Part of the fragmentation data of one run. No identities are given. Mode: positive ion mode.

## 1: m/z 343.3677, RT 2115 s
189.1544 100
169.1259 72
240.2802 70
211.1129 67
325.3811 65
308.2951 52
201.1290 43
279.2715 39
328.1177 38
307.3647 38
242.1909 33
196.9413 25
207.2369 25
208.8131 24
244.1077 23
251.3068 21
326.2531 20
155.1129 20
283.2787 18
288.3347 17
298.3405 17
285.9552 16

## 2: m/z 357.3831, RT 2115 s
340.3285 100
287.0067 89
185.2094 77
184.2061 76
128.9534 73
213.2416 53
268.9946 51
156.1747 45
241.2713 44
212.2366 41
339.3438 36
240.2670 31
346.0848 26
297.9327 26
288.7702 25
114.1464 23
209.8703 23
114.8418 22
125.8357 22
112.8708 21

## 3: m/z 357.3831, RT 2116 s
340.3476 100
339.2764 53
269.1247 19
312.3100 18
296.9581 17
299.1959 15
341.3513 13
283.2573 8
191.1319 6
321.0095 6
242.9405 5
311.3859 5
258.0798 5
245.1829 5
184.2206 5
298.1432 5
247.1824 4
248.0671 3
275.0214 3
271.8703 3
157.1686 3
207.0505 3

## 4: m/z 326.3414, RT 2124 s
251.0018 100
308.2596 43
309.3313 25
267.1361 16
268.0779 10
240.2471 8
310.3787 6
266.0901 6
253.2435 6
291.1770 5
175.0369 5
318.1842 5
214.1728 5
298.2872 4
296.1471 4
268.8277 4
125.0446 4
173.0981 4
273.2252 3
198.2006 3
137.0460 3
283.0892 3

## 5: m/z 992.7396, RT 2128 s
645.5715 100
627.5991 82
295.2114 74
277.1390 60
533.3888 40
351.2756 36
515.4211 35
663.5273 33
535.4644 31
333.2324 23
975.7646 23
553.4597 18
259.1682 17
489.4148 17
561.4940 17
543.5425 15
921.8113 14
811.7007 14
939.8274 12
517.5163 12
369.3265 12
461.4282 11

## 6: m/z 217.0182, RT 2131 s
173.0210 100
199.0467 73
154.9295 70
157.0665 30
128.9987 8
114.9399 6
174.9936 5
161.0372 5
110.9661 3
177.1674 3
189.1853 3
133.0642 3
156.1042 2
129.9922 2

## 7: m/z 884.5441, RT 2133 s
797.4455 100
799.5165 61
676.2126 35
826.7537 33
227.1228 32
824.7188 28
840.2561 23
589.5869 23
685.6060 23
798.3121 20
867.7462 19
853.3095 17
600.2537 17
866.6467 16
781.4580 16
616.5299 15
848.0512 15
841.1620 15
643.2921 14
543.3514 13
768.4796 12
784.3473 12

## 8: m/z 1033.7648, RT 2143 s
1012.2155 100
991.0977 85
953.6486 51
948.4350 45
1024.5823 32
999.0721 30
987.7747 27
871.8270 26
819.0971 23
926.2006 22
998.1044 21
545.1619 21
333.3687 19
794.1794 18
846.8404 17
956.7815 16
988.6710 15
880.7335 15
837.7566 15
1015.5276 14
511.6124 13
870.2847 13

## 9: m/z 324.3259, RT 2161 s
324.3291 100
271.2581 86
307.2667 27
253.2503 19
289.3412 12
306.3303 11
251.2196 8
233.2926 4
308.3600 4
85.0778 3
137.0721 3
163.1652 3
164.9443 3
240.2288 2
109.0691 2
184.1581 2
83.0553 2
283.2707 2
263.2300 2
282.2395 2
123.1628 2
199.0570 2

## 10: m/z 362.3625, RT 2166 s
345.2773 100
344.3625 33
317.2159 26
351.9744 25
319.2497 21
306.3028 20
327.1633 16
320.3074 16
302.1151 14
249.1677 14
304.3065 12
307.1117 11
154.9352 10
128.9163 10
281.2152 10
288.3023 9
305.3144 9
113.1179 8
320.9326 8
163.0030 8
299.2306 8
345.9483 7

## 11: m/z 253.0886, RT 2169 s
235.1813 100
211.0673 50
193.1149 40
236.1945 24
195.1138 20
196.1531 17
197.1607 16
168.9549 13
181.1095 11
59.0861 11
151.0854 10
225.2467 8
138.0711 7
99.1306 7
129.0896 6
164.8217 6
109.0889 6
121.0641 6
176.9076 5
191.1129 5
127.0421 4
140.1618 4

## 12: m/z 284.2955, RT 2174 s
267.2542 100
249.2506 48
266.2753 31
247.2272 7
167.1985 5
214.1226 5
248.2962 4
240.0215 4
242.2828 4
239.2558 3
212.2264 3
238.1053 3
158.1627 3
172.1765 3
111.0957 3
226.2208 3
223.0340 3
228.1408 3
252.2005 3
200.2118 3
199.1753 2
208.1691 2

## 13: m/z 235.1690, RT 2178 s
193.0863 100
217.2595 98
179.1406 89
175.1807 38
177.2065 22
151.0879 22
112.9956 19
199.0759 18
157.0920 17
189.1536 12
194.0701 12
129.0277 12
123.0654 11
149.1650 9
124.0816 7
195.1015 6
137.0805 6
95.1024 6
125.0829 4
167.1433 3
173.1525 3
111.1187 3

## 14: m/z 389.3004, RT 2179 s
371.3500 100
372.2966 25
257.2488 17
304.9724 16
353.4227 15
329.1691 14
279.1797 13
315.2659 11
347.0782 10
330.9855 10
387.2905 9
109.0589 8
167.0606 8
317.1579 8
346.1453 8
137.1260 7
356.2422 7
165.1951 7
163.1883 7
259.2037 7
121.1287 6
191.1733 6

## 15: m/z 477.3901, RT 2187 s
459.3724 100
300.3455 44
460.3776 31
417.3473 22
418.3579 16
445.3479 12
421.4022 11
433.0107 10
370.8863 9
193.0858 7
391.0723 7
151.1222 7
469.1446 6
392.3321 6
210.9966 6
461.2678 5
347.3299 5
381.3654 5
207.1696 5
433.9843 5
333.3647 5
244.9437 4

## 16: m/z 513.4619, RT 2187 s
458.2814 100
402.2192 56
454.3384 6
344.1214 6
180.0254 5
445.4880 5
270.1366 5
90.9815 5

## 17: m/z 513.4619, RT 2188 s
458.3211 100
513.4545 50
402.3338 19
495.4050 15
505.1826 8
453.4245 7
308.2098 7
496.4487 7
426.2186 7
429.0871 5
470.3602 4
455.4162 4
450.2299 3
399.3487 3
382.2832 3
239.1824 3
250.1004 3
255.1600 3
468.4500 3
351.2402 3
441.3591 2
393.3961 2

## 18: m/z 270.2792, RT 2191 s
253.2059 100
207.0293 22
211.0775 20
151.1725 17
235.2273 16
172.1541 14
194.1003 12
167.8508 12
134.9940 11
208.2231 11
240.1581 11
217.1612 10
197.1619 10
236.1355 10
154.1378 10
176.0986 9
198.9218 8
125.0258 8
108.9746 7
189.2325 6
229.0307 6
115.0547 5

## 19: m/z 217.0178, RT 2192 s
199.1278 100
154.9980 52
173.0274 47
157.0297 38
200.1673 12
175.0979 10
176.0153 8
189.2037 7
161.1651 5
117.1156 5
115.0036 3
146.9527 3
135.0260 2
156.0259 2

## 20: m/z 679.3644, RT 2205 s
662.6111 100
661.5504 84
619.3997 46
621.3026 45
593.9548 40
635.4464 37
660.8138 26
318.2783 16
515.1777 15
407.3887 14
414.3380 13
547.5422 12
463.4265 12
185.0539 11
489.7059 11
597.6845 11
270.1144 10
359.2723 10
474.4756 10
183.9989 10
459.3000 10
534.6446 9

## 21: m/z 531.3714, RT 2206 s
513.5761 100
446.1564 44
488.4926 43
473.3505 30
487.1107 30
503.5874 25
471.1542 20
514.4496 15
375.2516 13
231.1350 12
415.3914 12
447.1251 12
412.2369 10
457.5291 9
342.0976 8
502.2948 7
389.2706 7
469.1599 7
128.8265 7
343.3385 7
387.7390 7
449.4525 7

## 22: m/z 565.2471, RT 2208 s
509.2497 100
335.1947 16
271.2042 10
453.2182 6
279.0943 5
241.1960 4
215.1138 3
509.8835 3

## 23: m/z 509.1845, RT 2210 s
453.1560 100
223.0184 13
279.0959 9
397.1025 4

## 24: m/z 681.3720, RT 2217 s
621.4146 100
622.4932 30
663.5966 14
651.5064 5
625.7286 4
635.5990 3
581.6565 3
583.5679 3
636.9941 3
596.4909 2
640.7068 2

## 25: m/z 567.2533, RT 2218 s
511.1913 100
567.2534 50
455.1289 44
223.0521 33
224.0552 33
510.1881 32
280.1177 30
454.1252 27
279.1145 24
272.2089 22
281.1202 22
378.0941 21
273.2125 21
271.2054 18
216.1464 16
215.1431 15
377.0909 14
225.0571 14
337.1834 13
336.1812 11
217.1504 8
160.0838 7

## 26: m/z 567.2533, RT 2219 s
511.2329 100
510.2575 28
337.1836 8
336.1888 6
455.1482 5
272.2116 4
335.1689 4
273.2075 3
509.3039 3
280.0881 3
271.1703 2
454.1627 2
279.1570 2
215.0858 2

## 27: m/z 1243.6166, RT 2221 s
622.3594 100
621.3872 54
623.4386 44
565.5555 5
435.3398 2
1174.6321 2
1197.7960 2

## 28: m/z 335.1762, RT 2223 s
279.1100 100
243.1363 40
271.1646 25
222.9944 17
277.1270 10
281.1260 8
215.1577 7
317.3223 6
213.0771 5
192.9668 3
204.9893 3
295.1421 3
253.1967 2
283.1775 2

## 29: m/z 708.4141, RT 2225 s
184.0732 100
185.0770 21
621.3079 16
588.1067 6
146.1413 6
656.8492 6
465.1834 5
645.9361 5
580.3881 5
323.2123 5
482.9182 5
106.1096 5
456.3068 5
419.1421 4

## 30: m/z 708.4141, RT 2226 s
621.3218 100
184.0836 33
690.4662 19
691.6096 19
645.5334 10
622.6077 9
673.4700 6
185.0315 6
319.2189 5
588.7674 5
700.8336 4
325.0934 4
587.6010 3
296.3237 3
698.7615 3
455.3526 3
610.6019 3
649.4758 3
696.5695 3
186.1484 2

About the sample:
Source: Homo sapiens
Instrument: LTQ Orbitrap Velos
Preparation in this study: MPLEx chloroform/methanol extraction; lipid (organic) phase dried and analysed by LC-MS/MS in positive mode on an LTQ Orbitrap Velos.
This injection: time: 7 hours; method: lipidomics, positive mode; material: Calu-3 2B4 cells; treatment: MERS-CoV expressing RFP infection
Dataset: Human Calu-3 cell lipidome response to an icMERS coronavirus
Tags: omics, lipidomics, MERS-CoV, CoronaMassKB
